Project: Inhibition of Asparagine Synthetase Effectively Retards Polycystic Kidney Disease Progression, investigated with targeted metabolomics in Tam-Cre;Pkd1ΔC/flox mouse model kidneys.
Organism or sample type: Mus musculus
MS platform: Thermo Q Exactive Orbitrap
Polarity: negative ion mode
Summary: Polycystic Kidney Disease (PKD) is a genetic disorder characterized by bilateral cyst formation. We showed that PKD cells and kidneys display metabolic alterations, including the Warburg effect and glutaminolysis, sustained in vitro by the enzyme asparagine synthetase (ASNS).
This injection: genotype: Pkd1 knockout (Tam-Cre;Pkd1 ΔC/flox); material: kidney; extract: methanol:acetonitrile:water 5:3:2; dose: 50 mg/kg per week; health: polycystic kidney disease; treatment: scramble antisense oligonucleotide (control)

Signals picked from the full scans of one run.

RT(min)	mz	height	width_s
0.68	239.115	9.4e5	1
0.68	383.114	8.1e5	1
0.68	296.962	8.0e5	1
0.69	127.001	1.6e7	1
0.69	223.020	6.3e6	1
0.69	142.020	2.1e6	1
0.69	206.010	1.9e6	4
0.69	194.989	1.2e6	1
0.69	620.802	1.1e6	1
0.69	440.998	1.6e6	2
0.70	127.001	2.0e7	3
0.70	305.023	1.5e7	6
0.70	387.026	1.1e7	3
0.70	223.020	8.9e6	3
0.70	291.007	7.6e6	4
0.70	373.010	7.4e6	2
0.70	469.029	6.4e6	2
0.70	455.014	4.3e6	2
0.70	551.032	4.0e6	2
0.70	537.017	2.8e6	2
0.70	358.995	1.9e6	2
0.70	276.992	1.9e6	3
0.70	633.035	1.9e6	2
0.70	619.020	1.7e6	1
0.70	701.023	1.1e6	1
0.70	715.038	1.1e6	1
0.70	523.001	1.1e6	2
0.70	141.017	6.4e7	4
0.70	209.004	3.2e6	6
0.70	716.997	1.0e6	2
0.70	731.012	9.4e5	2
0.70	552.991	2.0e6	4
0.70	649.009	1.8e6	3
0.70	634.994	1.5e6	3
0.70	538.975	7.9e5	3
0.71	485.003	4.2e6	5
0.71	567.006	3.1e6	5
0.71	388.984	3.0e6	5
0.71	470.988	2.5e6	5
0.71	650.968	9.6e5	5
0.71	403.000	5.7e6	5
0.71	664.983	1.3e6	5
0.71	568.965	1.3e6	5
0.72	582.980	1.9e6	5
0.72	306.981	2.4e6	6
0.72	486.962	1.4e6	5
0.73	124.007	2.4e6	2
0.73	142.020	2.4e6	1
0.73	500.977	2.2e6	5
0.73	145.963	2.3e6	4
0.75	263.012	9.2e5	6
0.76	127.001	1.6e7	4
0.76	142.975	2.1e6	4
0.76	360.990	9.8e5	5
0.76	141.017	5.6e7	3
0.76	223.020	6.9e6	2
0.76	320.997	5.7e6	5
0.76	418.974	2.6e6	5
0.76	99.006	1.6e6	6
0.76	238.994	1.5e6	5
0.76	404.958	1.3e6	5
0.76	598.954	8.5e5	5
0.77	145.963	2.4e6	18
0.77	181.009	1.1e6	5
0.77	345.016	8.0e5	6
0.77	336.971	1.6e6	5
0.78	156.991	8.1e6	5
0.78	142.975	2.3e6	2
0.82	116.929	9.1e5	2
0.87	116.929	1.2e6	5
0.87	243.062	1.2e6	1
0.88	83.025	8.2e5	6
0.91	116.929	1.2e6	1
0.93	234.976	8.8e5	4
0.95	83.025	9.0e5	1
0.97	116.929	1.4e6	1
0.97	83.025	8.9e5	3
1.00	234.976	8.7e5	6
1.00	116.929	1.4e6	2
1.02	116.929	1.4e6	1
1.03	83.025	1.0e6	2
1.05	116.929	1.4e6	5
1.12	234.976	8.9e5	1
1.13	116.929	1.4e6	3
1.13	234.976	8.9e5	3
1.14	83.025	1.0e6	4
1.19	83.025	8.7e5	1
1.21	83.025	8.7e5	2
1.22	234.976	8.0e5	4
1.30	116.929	1.3e6	2
1.30	83.025	8.6e5	2
1.33	83.025	8.9e5	2
1.35	83.025	9.0e5	4
1.38	116.929	1.4e6	3
1.41	116.929	1.5e6	4
1.44	83.025	9.6e5	3
1.50	83.025	8.7e5	2
1.54	116.929	1.3e6	4
1.54	83.025	8.4e5	3
1.56	116.929	1.2e6	1
1.60	83.025	8.4e5	3
1.61	116.929	1.2e6	1
1.61	116.929	1.3e6	1
1.65	116.929	1.2e6	2
1.66	83.025	8.5e5	3
1.68	116.929	1.2e6	3
1.74	456.796	6.9e6	1
1.74	376.870	2.6e6	1
1.74	454.798	2.3e6	1
1.74	145.963	2.2e6	36
1.74	460.792	2.2e6	1
1.74	374.872	1.4e6	1
1.74	78.919	1.4e6	2
1.74	80.917	1.3e6	2
1.74	83.025	1.1e6	3
1.76	212.002	1.8e6	1
1.76	203.082	1.5e6	1
1.76	234.976	9.4e5	5
1.76	116.929	1.6e6	1
1.77	204.067	2.2e6	1
1.77	297.098	1.2e6	1
1.78	178.067	2.1e6	2
1.78	216.124	1.4e6	1
1.79	185.075	4.5e6	2
1.79	371.157	9.8e5	2
1.79	192.083	4.0e6	1
1.79	199.090	2.1e6	1
1.79	362.719	2.0e6	1
1.79	360.721	1.9e6	1
1.79	342.088	1.8e6	1
1.79	356.103	1.7e6	1
1.79	221.082	1.1e6	1
1.79	424.928	1.0e6	1
1.79	296.082	8.6e5	1
1.79	385.172	8.4e5	1
1.80	321.044	4.3e6	1
1.80	201.023	2.5e6	1
1.80	512.269	1.1e6	1
1.81	514.284	5.2e6	2
1.81	171.103	9.1e5	3
1.82	248.080	7.9e6	1
1.82	497.167	8.8e5	1
1.82	255.088	9.2e5	1
1.83	502.838	1.8e7	1
1.83	488.822	1.4e7	1
1.83	480.791	6.1e6	1
1.83	500.840	6.0e6	1
1.83	506.834	5.5e6	1
1.83	478.794	5.3e6	1
1.83	486.825	4.9e6	1
1.83	492.818	4.5e6	1
1.83	505.813	3.2e6	1
1.83	476.796	1.5e6	1
1.83	80.917	1.3e6	1
1.83	503.815	1.1e6	1
1.83	509.808	1.0e6	1
1.83	141.017	1.1e6	6
1.83	228.161	1.1e6	1
1.84	299.044	1.8e6	4
1.85	449.150	2.0e6	2
1.85	275.054	1.9e6	5
1.85	343.140	1.5e6	1
1.85	241.074	1.5e6	5
1.85	357.155	1.3e6	1
1.85	339.003	1.2e6	4
1.85	315.181	1.1e6	1
1.86	297.134	2.2e6	2
1.86	240.081	1.5e6	6
1.86	447.134	8.8e5	1
1.86	240.077	2.0e6	5
1.87	141.017	1.2e6	3
1.87	239.078	2.1e7	6
1.87	299.099	8.8e6	6
1.87	285.083	8.5e6	5
1.87	116.929	5.6e6	1
1.88	116.929	5.3e6	2
1.89	243.160	1.1e6	1
1.89	275.169	1.2e6	2
1.90	242.176	1.1e7	2
1.90	578.346	3.7e6	2
1.90	564.331	2.4e6	2
1.91	517.269	2.0e6	1
1.92	277.184	7.8e7	2
1.92	555.376	8.5e5	1
1.92	377.109	1.5e6	2
1.92	289.184	9.8e5	2
1.92	141.017	9.2e5	7
1.92	297.153	1.4e7	1
1.92	619.289	6.2e6	1
1.92	643.289	3.2e6	1
1.92	207.106	2.1e6	5
1.92	540.367	9.4e5	3
1.92	595.289	8.7e5	2
1.93	265.148	5.0e7	1
1.93	544.268	1.3e6	2
1.93	145.963	2.3e6	7
1.94	221.121	1.4e7	6
1.94	291.200	7.8e7	2
1.94	621.305	2.0e6	1
1.94	391.125	1.5e6	2
